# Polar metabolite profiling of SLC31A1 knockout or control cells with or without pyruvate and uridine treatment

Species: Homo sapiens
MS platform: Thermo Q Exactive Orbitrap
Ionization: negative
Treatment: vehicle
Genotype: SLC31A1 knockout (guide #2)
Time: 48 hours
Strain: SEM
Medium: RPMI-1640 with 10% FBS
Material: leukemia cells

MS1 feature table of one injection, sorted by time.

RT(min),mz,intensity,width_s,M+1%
9.14,407.064,2.4e5,9,-
9.14,157.124,2.4e5,9,-
9.14,265.020,2.3e5,6,-
9.14,451.072,2.0e5,27,-
9.14,401.054,1.4e5,4,-
9.14,322.079,1.3e5,3,-
9.14,471.102,1.2e5,4,-
9.14,343.030,1.2e5,4,-
9.17,80.965,1.4e6,19,-
9.17,175.002,8.2e5,6,-
9.17,392.092,4.5e5,21,-
9.17,102.020,3.5e5,6,-
9.17,248.973,2.8e5,6,-
9.17,262.018,2.1e5,6,-
9.17,117.008,1.6e5,7,-
9.17,279.072,1.5e5,9,-
9.17,292.040,1.2e5,4,-
9.17,364.058,1.1e5,4,-
9.19,408.060,2.8e5,15,-
9.19,345.058,5.7e5,19,-
9.19,153.019,3.0e5,28,-
9.19,283.264,2.7e5,39,-
9.19,95.980,2.7e5,143,-
9.19,505.063,2.1e5,15,-
9.19,682.133,1.5e5,15,38
9.19,233.030,1.5e5,10,-
9.19,387.068,1.4e5,21,-
9.19,468.101,1.4e5,21,-
9.19,327.033,1.2e5,21,-
9.19,259.985,1.2e5,4,-
9.19,521.059,1.1e5,3,-
9.19,399.079,9.6e4,6,-
9.19,493.064,9.3e4,13,-
9.22,393.048,1.2e6,19,-
9.22,461.075,1.1e6,38,23
9.22,287.041,5.5e5,11,-
9.22,395.064,4.0e5,13,-
9.22,201.021,3.9e5,25,-
9.22,405.068,3.7e5,21,-
9.22,259.046,3.5e5,21,-
9.22,187.025,3.5e5,16,-
9.22,254.991,3.4e5,6,-
9.22,349.078,3.0e5,3,-
9.22,523.076,2.5e5,12,12
9.22,460.079,2.5e5,39,-
9.22,223.046,2.4e5,12,-
9.22,136.040,2.3e5,27,-
9.22,302.052,1.8e5,13,-
9.22,171.030,1.7e5,9,-
9.22,232.046,1.7e5,10,-
9.22,143.108,1.5e5,7,-
9.22,241.035,1.5e5,6,-
9.22,409.009,1.4e5,4,-
9.22,303.053,1.2e5,4,-
9.22,419.065,1.2e5,6,-
9.22,255.062,1.1e5,4,-
9.22,273.092,1.1e5,4,-
9.22,317.052,1.1e5,4,-
9.22,236.998,1.0e5,4,-
9.22,465.069,9.9e4,3,-
9.22,293.070,9.6e4,6,-
9.22,457.057,9.5e4,4,-
9.24,386.066,5.9e5,42,-
9.24,221.030,5.8e5,7,-
9.24,175.041,4.6e5,18,-
9.24,139.023,4.2e5,41,-
9.24,122.025,4.2e5,266,-
9.24,251.041,3.9e5,20,-
9.24,489.069,3.2e5,23,-
9.24,201.982,2.5e5,18,-
9.24,116.035,2.0e5,10,-
9.24,317.033,2.0e5,17,-
9.24,389.034,1.9e5,24,-
9.24,522.014,1.4e5,18,-
9.24,277.145,1.3e5,4,-
9.24,481.084,1.2e5,24,-
9.24,384.079,1.2e5,4,-
9.24,232.946,9.7e4,4,-
9.24,319.068,9.2e4,15,-
9.24,426.097,8.7e4,25,-
9.27,213.982,4.6e5,40,-
9.27,390.037,2.3e5,13,-
9.27,142.015,2.3e5,13,-
9.27,175.315,1.9e5,9,-
9.27,365.055,1.7e5,13,-
9.27,159.030,1.6e5,39,-
9.27,151.004,1.5e5,6,-
9.27,504.067,1.3e5,4,-
9.27,497.078,1.1e5,12,-
9.27,396.067,1.0e5,4,-
9.27,348.046,9.1e4,4,-
9.27,406.069,9.0e4,18,-
9.27,452.105,8.3e4,4,-
9.27,415.052,7.9e4,3,-
9.29,426.956,1.2e6,27,-
9.29,410.103,7.4e5,36,-
9.29,295.067,5.8e5,22,-
9.29,337.042,5.0e5,16,-
9.29,293.052,4.8e5,27,-
9.29,349.042,3.9e5,15,-
